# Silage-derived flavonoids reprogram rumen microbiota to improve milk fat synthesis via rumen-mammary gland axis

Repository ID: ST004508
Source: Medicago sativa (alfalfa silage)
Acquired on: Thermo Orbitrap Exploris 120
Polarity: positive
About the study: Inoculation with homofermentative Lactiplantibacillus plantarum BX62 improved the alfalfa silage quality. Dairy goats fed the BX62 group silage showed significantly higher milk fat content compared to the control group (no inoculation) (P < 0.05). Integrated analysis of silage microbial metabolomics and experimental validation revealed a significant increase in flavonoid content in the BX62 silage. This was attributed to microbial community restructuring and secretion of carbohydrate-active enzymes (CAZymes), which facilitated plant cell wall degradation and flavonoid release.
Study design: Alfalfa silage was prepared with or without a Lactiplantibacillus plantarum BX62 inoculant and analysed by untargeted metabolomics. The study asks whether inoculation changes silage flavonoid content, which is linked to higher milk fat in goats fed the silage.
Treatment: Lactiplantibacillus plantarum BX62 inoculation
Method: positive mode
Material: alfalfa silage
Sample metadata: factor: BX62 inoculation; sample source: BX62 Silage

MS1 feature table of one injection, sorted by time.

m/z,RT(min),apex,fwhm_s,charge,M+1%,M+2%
334.238,3.16,9.3e6,5,1,23,-
515.213,3.16,8.6e6,3,1,29,-
537.194,3.16,7.7e6,3,1,24,-
213.148,3.16,5.2e6,3,1,14,-
177.127,3.16,4.3e6,3,1,12,-
401.194,3.16,2.2e6,6,1,26,-
269.115,3.16,2.1e6,2,-,-,-
270.113,3.16,2.0e6,3,-,-,-
345.227,3.16,1.8e6,6,-,-,-
466.291,3.16,1.3e6,6,-,-,-
159.084,3.16,1.2e6,2,-,-,-
314.139,3.17,5.6e6,3,1,20,-
424.219,3.17,5.3e6,4,1,18,-
383.147,3.17,4.4e6,3,1,21,-
419.171,3.17,2.7e6,9,-,-,-
146.060,3.17,2.1e6,3,-,-,-
669.203,3.17,2.0e6,3,1,33,-
667.235,3.17,1.5e6,5,-,-,-
313.143,3.17,1.5e6,3,-,-,-
399.120,3.17,1.4e6,3,-,-,-
637.176,3.17,1.2e6,3,-,-,-
549.212,3.17,6.9e6,3,1,34,-
369.133,3.17,6.5e6,3,1,23,-
602.260,3.17,2.3e6,3,1,41,-
397.177,3.17,1.3e6,3,-,-,-
567.223,3.18,7.5e6,5,1,37,14
241.142,3.18,5.7e6,6,1,11,-
350.196,3.18,3.1e6,3,1,21,-
301.071,3.18,3.1e6,5,1,17,-
339.123,3.18,3.0e6,6,1,24,-
249.112,3.18,1.6e6,6,-,-,-
377.290,3.18,1.5e6,16,-,-,-
609.231,3.18,5.8e6,4,1,36,-
287.055,3.18,4.2e6,3,1,14,-
471.090,3.18,2.4e6,3,-,-,-
803.289,3.18,1.5e6,7,1,41,-
183.138,3.18,1.3e6,3,-,-,-
389.160,3.19,9.0e6,4,1,23,-
632.261,3.19,4.1e6,3,1,42,-
427.158,3.19,3.4e6,4,1,24,-
327.144,3.19,2.4e6,5,-,-,-
577.205,3.19,2.0e6,5,-,-,-
135.117,3.19,1.8e6,4,-,-,-
424.256,3.19,1.8e6,3,-,-,-
345.133,3.19,1.6e6,3,-,-,-
464.301,3.19,1.5e6,4,-,-,-
319.115,3.19,1.5e6,3,-,-,-
359.149,3.19,1.5e6,9,-,-,-
447.129,3.19,1.5e6,3,-,-,-
235.133,3.20,7.2e6,3,1,16,-
217.122,3.20,6.9e6,3,1,14,-
306.191,3.20,6.0e6,3,-,-,-
271.154,3.20,4.3e6,3,1,17,-
286.165,3.20,2.0e6,3,-,-,-
422.202,3.20,1.7e6,4,-,-,-
271.129,3.20,1.6e6,3,-,-,-
369.154,3.20,1.4e6,3,-,-,-
351.144,3.20,1.2e6,3,-,-,-
399.272,3.20,3.8e6,10,-,-,-
345.145,3.20,2.5e6,3,1,21,-
219.174,3.20,2.0e6,4,-,-,-
193.122,3.20,1.7e6,4,-,-,-
446.221,3.20,1.3e6,17,-,-,-
409.208,3.21,2.1e6,4,-,-,-
355.223,3.21,1.9e6,3,-,-,-
352.122,3.21,1.5e6,6,-,-,-
378.249,3.21,1.5e6,11,-,-,-
189.127,3.21,1.4e6,4,-,-,-
320.161,3.21,1.3e6,3,-,-,-
637.226,3.22,3.1e6,5,1,36,-
835.313,3.22,1.9e6,7,1,51,-
537.213,3.22,1.9e6,5,-,-,-
230.248,3.22,1.3e6,3,-,-,-
430.280,3.22,1.3e6,7,-,-,-
255.120,3.22,5.6e6,3,-,-,-
829.182,3.22,5.6e6,4,1,41,12
322.201,3.22,4.2e6,3,1,20,-
466.208,3.22,3.5e6,3,1,29,-
471.163,3.22,2.4e6,3,1,24,-
400.270,3.22,1.9e6,6,-,-,-
623.161,3.22,1.8e6,3,1,31,-
453.344,3.22,1.6e6,4,2,52,-
401.288,3.22,1.6e6,5,-,-,-
257.175,3.22,1.4e6,5,-,-,-
358.166,3.22,1.3e6,3,-,-,-
454.317,3.23,7.2e6,6,1,28,-
540.172,3.23,6.3e6,3,1,21,-
408.224,3.23,5.2e6,4,1,18,-
348.184,3.23,4.3e6,4,1,18,-
266.107,3.23,3.8e6,3,-,-,-
426.285,3.23,3.7e6,5,1,25,-
397.256,3.23,3.5e6,9,1,26,-
282.149,3.23,3.3e6,2,-,-,-
245.138,3.23,3.1e6,3,-,-,-
665.282,3.23,3.1e6,6,1,36,-
297.167,3.23,2.8e6,11,-,-,-
369.118,3.23,2.6e6,3,-,-,-
299.183,3.23,2.4e6,4,-,-,-
178.083,3.23,2.1e6,3,-,-,-
561.101,3.23,1.7e6,3,-,-,-
351.108,3.23,1.6e6,3,-,-,-
366.214,3.23,1.6e6,3,-,-,-
373.128,3.23,1.5e6,7,-,-,-
355.117,3.23,1.5e6,7,-,-,-
343.118,3.24,3.5e6,3,1,21,-
414.285,3.24,3.4e6,6,1,23,-
441.202,3.24,3.0e6,3,1,30,-
348.203,3.24,2.8e6,3,-,-,-
204.124,3.24,2.1e6,3,-,-,-
325.107,3.24,2.1e6,4,-,-,-
376.198,3.24,2.1e6,5,-,-,-
259.016,3.24,2.0e6,3,-,-,-
217.990,3.24,1.5e6,3,-,-,-
323.139,3.24,1.4e6,3,-,-,-
232.136,3.25,7.4e6,3,1,18,-
833.299,3.25,6.0e6,5,1,47,-
233.121,3.25,5.6e6,3,1,12,-
462.287,3.25,4.3e6,5,1,31,-
271.060,3.25,4.3e6,3,1,17,-
272.129,3.25,2.1e6,3,-,-,-
227.164,3.25,2.0e6,10,-,-,-
351.203,3.25,1.8e6,3,-,-,-
615.133,3.26,8.7e6,3,1,33,-
417.155,3.26,5.4e6,7,1,26,-
799.172,3.26,4.2e6,6,1,43,14
565.207,3.26,1.7e6,4,-,-,-
594.367,3.26,1.7e6,3,1,35,-
643.239,3.26,1.5e6,4,1,35,-
371.149,3.26,5.4e6,4,1,19,-
583.218,3.26,3.4e6,3,1,32,-
179.070,3.26,1.9e6,5,-,-,-
623.189,3.26,1.7e6,3,-,-,-
281.136,3.26,1.5e6,5,-,-,-
631.107,3.26,1.4e6,3,-,-,-
357.133,3.27,3.7e6,6,-,-,-
310.165,3.27,3.4e6,3,-,-,-
605.200,3.27,2.8e6,3,1,39,-
446.276,3.27,2.0e6,11,1,27,-
265.104,3.27,1.8e6,3,-,-,-
533.359,3.27,1.8e6,7,1,35,-
341.194,3.28,2.8e6,4,-,-,-
536.265,3.28,2.4e6,3,1,32,-
440.301,3.28,2.2e6,5,1,28,-
265.180,3.28,1.6e6,5,-,-,-
278.161,3.28,1.6e6,3,-,-,-
251.125,3.28,2.7e6,4,-,-,-
381.180,3.28,1.6e6,2,-,-,-
237.110,3.28,1.4e6,3,-,-,-
219.101,3.29,5.3e6,3,1,14,-
677.282,3.29,2.2e6,4,1,38,-
448.212,3.29,2.2e6,3,-,-,-
380.229,3.29,2.1e6,3,-,-,-
319.129,3.29,2.0e6,3,-,-,-
469.148,3.29,1.8e6,3,-,-,-
519.203,3.29,1.7e6,4,-,-,-
283.190,3.29,1.6e6,5,-,-,-
291.120,3.29,1.6e6,3,-,-,-
280.154,3.29,1.3e6,3,-,-,-
383.204,3.30,6.2e6,12,1,20,-
161.132,3.30,2.2e6,3,-,-,-
561.122,3.30,1.4e6,3,-,-,-
354.191,3.30,8.1e6,3,1,18,-
663.267,3.30,5.7e6,6,1,42,-
428.301,3.30,3.9e6,5,1,25,-
376.173,3.30,3.4e6,3,1,22,-
359.196,3.30,2.0e6,4,-,-,-
328.248,3.30,1.6e6,9,-,-,-
358.238,3.30,1.3e6,9,-,-,-
227.128,3.31,9.2e6,3,1,14,-
269.136,3.31,5.8e6,3,1,14,55
355.154,3.31,5.7e6,3,1,22,-
245.138,3.31,3.5e6,3,-,-,-
229.143,3.31,2.7e6,3,-,-,-
344.208,3.31,2.4e6,3,-,-,-
456.332,3.31,2.4e6,5,1,28,-
992.415,3.31,2.2e6,3,1,54,23
325.143,3.31,2.2e6,4,-,-,-
137.096,3.31,1.5e6,7,-,-,-
337.143,3.31,1.3e6,3,-,-,-
303.050,3.32,6.7e6,4,1,18,-
301.118,3.32,6.1e6,4,1,18,-
283.094,3.32,5.7e6,3,1,14,-
209.117,3.32,3.5e6,4,-,-,-
313.162,3.32,3.4e6,5,-,-,-
285.167,3.32,3.0e6,4,-,-,-
191.107,3.32,2.8e6,3,-,-,-
262.165,3.32,2.7e6,3,-,-,-
333.144,3.32,2.5e6,3,-,-,-
355.128,3.32,2.5e6,3,-,-,-
413.137,3.32,1.3e6,3,-,-,-
207.138,3.32,6.2e6,3,1,13,-
397.162,3.32,4.6e6,3,1,27,-
392.192,3.33,6.5e6,3,1,20,-
413.121,3.33,3.2e6,3,1,19,-
327.159,3.33,1.3e6,4,-,-,-
348.217,3.33,1.8e6,3,-,-,-
293.172,3.34,3.5e6,8,1,14,-
312.253,3.34,1.4e6,4,-,-,-
359.149,3.34,1.3e6,4,-,-,-
383.183,3.35,7.4e6,13,1,20,8
